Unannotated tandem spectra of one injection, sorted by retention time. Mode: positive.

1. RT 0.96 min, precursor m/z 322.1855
120.0800 16
137.0972 14
138.1280 23
154.1230 45
166.1212 100
172.1329 26
184.1323 34
185.1357 8
202.0867 5
278.0652 6
304.1764 30
320.1714 5
322.1857 10

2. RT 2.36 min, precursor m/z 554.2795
97.0280 3
117.0537 4
154.1207 6
166.1228 19
185.0768 4
196.1339 5
232.1300 7
250.1460 10
262.1434 12
280.1505 10
298.1635 23
299.1726 3
316.1748 100
317.1795 16
318.1803 5
334.1819 4
536.2322 11
536.2714 28
537.2395 8
537.2746 13
538.2668 4
554.2844 4

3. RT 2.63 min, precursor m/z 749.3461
130.0489 6
136.0756 14
143.0703 6
147.0772 9
175.1165 3
201.1222 16
204.0880 3
212.1028 4
227.1032 6
229.1168 14
244.1283 100
245.1335 13
278.1136 13
288.1009 3
324.1154 3
358.1730 8
359.1715 3
392.1739 5
506.2346 4
533.2104 3
732.3215 4
747.3936 4

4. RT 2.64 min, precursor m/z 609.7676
110.0709 15
136.0747 100
137.0768 12
156.0766 34
213.0979 14
235.1432 27
245.0742 19
251.1020 8
262.1425 20
264.1191 8
279.0937 8
324.1281 12
338.1575 9
342.1402 11
356.1698 12
374.1227 15
374.1816 24
453.1741 9
470.1983 10
487.2039 10
583.2834 14
594.2353 35

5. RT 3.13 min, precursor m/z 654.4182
130.0488 2
147.0752 16
171.1478 4
185.1637 18
186.1671 2
213.1588 69
214.1618 8
227.1017 5
244.1282 100
245.1308 14
267.2060 4
312.2273 42
313.2304 9
338.1568 8
343.1964 7
383.3017 3
411.2958 7

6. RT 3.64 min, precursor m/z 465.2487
89.0582 5
133.0844 3
177.1115 2
217.1038 2
233.0698 2
261.1301 2
305.1558 4
317.1559 2
349.1817 5
361.1836 3
393.2094 7
394.2120 2
405.2095 4
437.2354 6
438.2397 1
440.2269 3
440.7295 1
449.2357 6
462.2394 13
462.7414 9
463.2433 4
465.2477 100

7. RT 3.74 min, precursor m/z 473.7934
89.0594 12
110.0714 6
120.0789 7
133.0863 12
156.0742 6
166.0845 7
168.0796 16
177.1124 6
180.1006 38
229.1551 11
261.1308 6
305.1498 8
347.1743 15
349.1839 15
393.2101 13
405.2125 12
437.2357 18
449.2329 13
470.7421 100
471.2444 58
471.7456 20
472.2448 9

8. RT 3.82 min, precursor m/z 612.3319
87.0419 2
89.0586 7
120.0809 1
133.0849 9
177.1117 4
180.1003 2
187.1435 3
217.1034 2
221.1342 1
261.1306 3
303.1698 1
305.1570 3
349.1830 3
393.2080 3
437.2340 3
438.2396 1
481.2631 1
608.8176 2
609.3246 11
609.8216 5
610.3210 2
612.3311 100

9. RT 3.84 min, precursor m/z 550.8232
89.0588 60
101.0589 11
133.0844 100
144.0756 15
159.0911 22
177.1106 30
180.1009 16
261.1308 18
305.1572 20
319.1100 14
349.1808 33
393.2091 37
405.2104 23
437.2368 65
438.2379 12
449.2347 29
481.2604 51
482.2601 13
493.2604 29
525.2911 53
528.2818 18
537.2871 38

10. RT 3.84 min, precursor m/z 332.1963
86.0946 4
136.0737 3
138.0915 5
144.1014 18
166.0853 4
167.0710 7
168.0797 100
169.0836 19
179.1164 6
189.1001 3
190.0850 3
207.1113 17
208.1204 4
213.0656 3
214.1205 3
215.0812 4
228.0872 5
229.0932 4
229.1325 8
243.1119 15
257.1279 35
285.1221 18

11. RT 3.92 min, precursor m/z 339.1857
98.0584 2
116.0673 3
120.0802 2
143.0720 3
144.1005 13
156.0788 5
167.0730 7
168.0794 100
169.0853 26
217.0725 2

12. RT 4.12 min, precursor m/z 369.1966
98.0589 4
110.0590 3
112.0726 2
124.0735 3
129.0699 3
130.0849 26
131.0862 3
144.1002 12
156.0814 2
162.0547 6
166.0847 3
167.0734 10
168.0797 100
169.0825 18
170.0896 4
180.1011 3
183.0677 3
184.0752 11
185.0793 2
200.1154 3
363.1498 3
363.2210 2

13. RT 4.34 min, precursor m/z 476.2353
95.0471 2
124.0742 12
144.1013 9
157.0991 2
172.1333 6
180.1007 100
181.1032 10
185.0950 3
199.1092 2
285.0683 6
286.0736 3
303.1690 24
304.1714 5
351.1926 2

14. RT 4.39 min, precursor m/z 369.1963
112.0746 5
144.1003 38
145.1037 4
162.0542 6
167.0711 10
168.0794 100
169.0842 16
170.0911 3
363.1580 2
367.1673 4

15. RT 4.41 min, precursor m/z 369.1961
98.0039 2
112.0726 5
123.0427 2
144.1010 35
145.1040 3
162.0531 8
166.0858 3
167.0719 7
168.0792 100
169.0844 18
170.0891 4
184.0756 6
194.0965 2
238.1212 3
287.1020 2
306.1842 3
363.1577 3
367.1633 3

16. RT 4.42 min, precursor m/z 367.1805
112.0751 4
130.0847 6
144.1007 40
145.1028 3
162.0544 9
166.0853 3
167.0712 5
168.0793 100
169.0841 17
184.0740 22
185.0793 4
287.0995 3
306.1840 3
319.1284 2

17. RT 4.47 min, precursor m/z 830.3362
225.0676 1
301.1555 1
442.1566 1
628.2562 8
629.2612 3
630.2570 1
641.2895 3
642.2932 1
697.3131 1
712.3098 1
756.2979 25
757.3015 12
758.2959 4
759.3046 1
800.3237 2
801.3255 1
830.3359 100

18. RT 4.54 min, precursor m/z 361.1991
112.0745 5
144.1006 41
145.1034 3
167.0718 9
168.0796 100
169.0840 17
170.0925 2

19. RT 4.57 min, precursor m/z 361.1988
98.0040 5
112.0744 5
130.0847 8
144.1006 42
145.1041 4
156.0464 2
167.0715 8
168.0796 100
169.0838 18
170.0913 3
184.0744 9

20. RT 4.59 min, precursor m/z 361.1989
98.0587 4
130.0851 28
144.1005 15
160.0958 2
167.0719 8
168.0795 100
169.0840 18
170.0910 2
184.0744 5

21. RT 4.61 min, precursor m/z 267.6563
138.0202 6
144.1013 14
167.0724 7
168.0800 100
169.0862 51
170.0911 11
185.1015 7
195.0937 9
206.0476 5
227.1147 16

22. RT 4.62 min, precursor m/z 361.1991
98.0588 4
130.0849 24
131.0874 2
144.1008 12
167.0716 8
168.0795 100
169.0841 17
170.0913 2
184.0746 4

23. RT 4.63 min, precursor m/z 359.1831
98.0590 3
130.0852 24
144.1003 17
167.0712 7
168.0795 100
169.0844 15
184.0746 8

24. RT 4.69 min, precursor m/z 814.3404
209.0715 1
442.1548 2
443.1591 1
584.2662 1
628.2570 8
629.2600 3
630.2622 1
641.2882 3
642.2891 1
756.2986 23
757.3007 11
758.3006 4
759.3013 1
814.3397 100

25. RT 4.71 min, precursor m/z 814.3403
209.0706 1
442.1562 2
628.2560 10
629.2598 3
630.2609 1
641.2862 3
642.2923 1
756.2980 25
757.3009 11
758.2993 4
759.3010 1
814.3396 100

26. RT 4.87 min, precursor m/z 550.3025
144.0999 6
149.1293 5
161.1314 6
184.0742 17
289.1522 5
367.2319 6
376.2087 5
395.2260 83
396.2284 27
413.2374 100
414.2369 12
427.2234 19
431.2479 27
432.2510 7
449.2585 13
493.1927 70
494.1926 20
495.1927 6
511.2029 85
512.2061 25
529.2137 57
530.2169 8

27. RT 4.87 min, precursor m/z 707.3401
144.0981 3
168.0796 100
169.0842 15
290.1011 4
292.1158 6
335.1961 3
343.1657 3
357.2780 5
415.1887 4
455.1793 11
456.1884 8
457.1866 4
534.3046 17
535.3111 7
536.2440 4
579.2562 6
580.2645 38
581.2668 14
582.2768 5
591.3199 4
705.3506 20
707.3466 16

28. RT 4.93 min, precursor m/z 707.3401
167.0712 2
168.0796 100
169.0844 13
290.1007 2
292.1159 2
343.1657 9
344.1721 3
363.2183 2
534.3076 13
535.3094 3
536.2479 2
580.2649 5
591.3119 6
689.3277 5
690.3297 3
705.3464 2
707.3396 11

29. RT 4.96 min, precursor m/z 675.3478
166.1211 6
167.0712 4
168.0796 100
169.0831 16
184.1317 3
192.1025 3
204.1004 2
250.1414 5
268.1546 6
289.1520 3
301.1552 5
315.1699 4
327.1683 3
377.2210 5
387.1597 4
425.1682 2
486.2487 6
657.3401 31
658.3415 17
659.3450 4

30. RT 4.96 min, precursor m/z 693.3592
167.0716 3
168.0795 100
169.0831 16
170.0939 3
180.1008 4
184.0737 6
246.1504 2
301.1537 3
323.1564 4
522.2766 6
534.3018 4
693.3613 19

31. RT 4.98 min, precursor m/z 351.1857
110.0592 13
117.0680 6
125.0779 10
129.0697 6
130.0625 5
131.0008 7
131.0860 5
132.0780 5
157.0981 8
167.0704 7
168.0794 100
169.0854 34
185.0961 7
212.1021 6
257.1203 5
259.1385 7
259.1714 5
273.1576 6
287.1364 6
293.2228 6
307.2407 7
336.2440 6

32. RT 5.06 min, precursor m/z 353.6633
95.0854 3
98.0051 18
105.0686 2
112.0733 4
120.0799 4
127.0492 3
131.0840 5
133.1014 2
135.1165 3
138.0368 4
140.0515 22
141.0556 3
144.1008 45
145.1036 5
147.1155 2
159.1153 3
167.0713 11
168.0794 100
169.0835 30
170.0878 3
171.0934 9
252.1737 4

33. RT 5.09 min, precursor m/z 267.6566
93.0704 2
101.0925 2
103.0528 3
112.0747 3
120.0790 3
129.0688 6
134.0966 3
144.1009 16
146.0968 3
156.0801 4
167.0708 11
168.0800 100
169.0861 55
170.0915 10
197.1095 4
239.0884 2

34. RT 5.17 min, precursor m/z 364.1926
117.0666 2
144.1008 18
167.0715 6
168.0794 100
169.0820 13
184.0734 5
270.2414 3
335.1980 7
362.3027 5

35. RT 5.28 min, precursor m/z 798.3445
303.1662 4
345.2419 4
353.2468 4
355.2621 8
357.2764 24
371.2558 6
373.2776 4
389.2710 3
391.2415 3
397.2735 3
409.2433 3
410.3199 4
415.2860 4
431.2821 3
442.1528 7
475.3389 3
628.2574 15
629.2572 8
630.2737 5
741.3585 3
796.3292 16
798.3442 100

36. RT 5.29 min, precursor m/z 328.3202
170.1576 7
186.1462 4
186.2201 17
188.1649 9
189.1633 4
328.3216 100

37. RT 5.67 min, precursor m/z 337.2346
119.0807 7
161.1330 9
163.0291 6
168.0810 20
199.1466 7
214.1111 6
335.2210 5
337.2343 100

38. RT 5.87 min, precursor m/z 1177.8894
339.2679 7
357.2786 100
358.2817 32
359.2847 4
375.2888 23
376.2924 6
393.2993 3
767.5831 4
785.5931 19
786.5967 10
787.6005 3

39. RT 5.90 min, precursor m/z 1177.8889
339.2679 6
357.2784 100
358.2816 25
359.2845 3
375.2888 17
376.2920 4
767.5831 2
785.5927 13
786.5969 7

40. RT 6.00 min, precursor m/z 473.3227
81.0677 3
133.0997 2
161.1324 3
165.0892 2
205.1568 3
431.2460 3
447.2394 3
471.3072 13
473.3238 100

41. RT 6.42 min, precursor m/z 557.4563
119.0831 13
121.1015 6
123.1173 6
145.0995 7
161.1311 8
175.1492 9
187.1487 7
188.1487 6
201.1631 5
217.1926 5
245.2258 6
277.2155 6
279.2278 5
303.2259 6
317.2459 9
331.2600 6
387.3267 5
415.3620 5
521.4373 14
522.4340 6
539.4425 11
557.4562 100

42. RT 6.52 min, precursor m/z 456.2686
89.0573 2
121.0638 5
133.0847 3
147.0797 1
177.1108 2
199.0924 1
233.0674 1
233.1905 2
243.1172 1
271.1469 1
287.1418 2
317.1755 1
331.1718 2
363.1703 1
391.1884 1
407.2057 3
431.2465 2
451.2325 2
453.2608 9
453.7606 7
454.2635 2
456.2682 100

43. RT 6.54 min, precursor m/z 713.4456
713.4452 100

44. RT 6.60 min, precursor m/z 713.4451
713.4451 100

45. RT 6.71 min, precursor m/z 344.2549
86.0926 8
112.0738 10
135.0431 100
136.0475 12
168.1380 5
222.1858 7

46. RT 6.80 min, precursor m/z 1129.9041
149.1312 3
163.1474 2
169.1213 2
177.1626 2
195.1369 3
209.1526 3
223.1684 2
245.2250 2
249.1838 3
263.1993 2
323.2723 4
341.2834 14
342.2865 4
359.2938 100
360.2971 26
361.2997 3

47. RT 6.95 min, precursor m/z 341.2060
264.2676 8
297.2579 4
321.2093 100
322.2111 11
335.1843 7
339.2206 76
341.2067 17

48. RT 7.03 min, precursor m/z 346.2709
344.3249 3
346.2700 100

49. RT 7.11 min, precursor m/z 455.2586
95.0838 3
112.0727 3
119.0857 4
120.0805 4
130.0852 13
134.0952 4
142.0821 3
144.0998 13
146.0953 10
160.0961 2
161.1073 3
161.1298 26
162.1320 4
168.0790 100
169.0838 27
170.0876 4
187.1067 3
213.1626 4
314.6751 4
352.1908 4
371.2119 4
453.2971 5

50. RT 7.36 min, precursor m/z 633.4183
259.0927 99
260.0919 11
317.2079 4
397.2690 6
431.2452 4
617.3424 5
630.4340 4
631.3627 5
631.4623 6
633.4159 100

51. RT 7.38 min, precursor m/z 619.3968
125.9896 2
245.1142 100
246.1175 11
287.9455 2
289.9418 3
291.9370 3
331.9533 7
351.9576 5
352.9472 2
393.9706 10
395.9657 3
397.2699 3
413.9773 5
415.9729 6
455.9853 7
457.9850 3
475.9922 12
477.9869 17
540.0054 43
541.0090 3
558.0187 18
619.3969 73

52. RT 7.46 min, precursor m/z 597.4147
135.1146 4
149.1305 5
159.1154 4
163.1491 3
175.1471 4
193.1203 3
195.1370 7
201.1629 3
215.1783 7
221.1542 6
229.1927 4
247.1687 6
261.1821 4
263.1993 4
275.1963 3
321.2570 5
339.2675 11
340.2691 4
355.2614 5
357.2784 100
358.2815 29
359.2861 4

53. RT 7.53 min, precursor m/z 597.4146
109.0988 5
135.1147 9
147.1173 5
149.1336 5
159.1167 4
161.1316 5
163.1458 4
193.1197 5
215.1778 8
216.1796 4
229.1909 4
243.2132 4
247.1681 7
249.1808 4
261.1838 9
275.1991 5
339.2676 18
355.2635 7
357.2769 100
358.2802 32
561.3610 11
561.8615 4

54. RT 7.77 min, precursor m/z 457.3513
295.1909 11
313.2038 5
457.3503 100

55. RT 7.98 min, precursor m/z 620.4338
125.9905 6
161.1344 6
215.1772 4
289.9397 7
321.2593 4
331.9534 10
339.2664 8
351.9576 10
353.9546 5
393.9682 19
413.9771 16
414.2995 22
415.9691 10
455.9847 16
457.9882 7
475.9940 19
477.9892 39
478.9912 5
540.0042 100
541.0070 12
558.0162 32
559.0245 4

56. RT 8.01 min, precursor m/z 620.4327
158.0791 4
201.1630 5
269.9387 5
290.9247 5
309.9539 4
331.9510 13
351.9624 6
353.9552 5
393.9690 23
395.9698 5
413.9766 13
414.3004 12
415.9707 19
416.9597 5
455.9847 15
457.9803 10
475.9925 29
477.9908 39
478.9923 7
540.0043 100
541.0134 12
558.0186 39

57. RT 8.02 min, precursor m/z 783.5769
89.0592 4
145.0591 12
247.1651 4
337.2441 4
355.2628 100
356.2641 33
357.2775 23
358.2816 9
367.2561 4
373.2685 9
381.2751 8
385.2715 4
542.4933 5
543.4882 4
666.4828 14
667.4865 5
711.5365 5
712.5336 4
725.5568 19
726.5696 7
729.5410 5
730.5473 4

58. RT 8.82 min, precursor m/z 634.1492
264.2629 15
323.1410 6
331.1164 4
333.1178 100
334.1208 23
335.1253 5
345.1174 34
346.1190 9
538.5226 6
634.1485 41

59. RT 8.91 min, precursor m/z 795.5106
102.0652 6
106.0506 11
133.0846 9
145.0601 99
146.0610 8
173.0209 18
177.1101 8
184.0740 11
237.2236 20
260.0511 16
299.2576 24
313.2693 10
363.2673 8
381.2741 100
382.2820 25
395.2871 13
399.2828 85
400.2870 28
538.5263 6
623.4992 51
624.4951 20
793.5315 24

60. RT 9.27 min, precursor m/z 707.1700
86.0967 1
184.0718 49
185.0774 5
196.8615 1
223.0618 3
266.9911 2
281.0544 2
340.3212 2
355.0671 7
356.0729 3
357.0623 3
359.0303 1
431.0889 2
447.1103 1
538.5192 6
566.5515 12
567.5498 7
705.4591 1
707.1698 100

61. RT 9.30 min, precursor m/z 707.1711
109.1008 3
184.0719 100
185.0758 13
223.0638 4
355.0693 4
356.0736 3
357.0688 5
538.5270 9
539.5227 4
566.5510 24
567.5503 13
568.5729 3
707.1690 90

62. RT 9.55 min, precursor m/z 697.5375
184.0750 3
282.2790 3
323.2561 10
324.2548 2
344.7668 4
397.2728 4
553.5339 6
578.5225 3
680.6522 3
694.4702 3
697.5380 100

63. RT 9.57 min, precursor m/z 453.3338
184.8905 5
187.0352 100
188.0394 14
453.3287 14

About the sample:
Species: Homo sapiens
Acquired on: maXis
Preparation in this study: Feces extracted in 50% MeOH with sulfamethazine, diluted 10x, C18 reversed-phase UHPLC on a Bruker maXis Impact QTOF.
Extract: 50% methanol
Material: feces
Method: C18 RP-UHPLC, Bruker maXis Impact
Treatment: no buffer
Clinical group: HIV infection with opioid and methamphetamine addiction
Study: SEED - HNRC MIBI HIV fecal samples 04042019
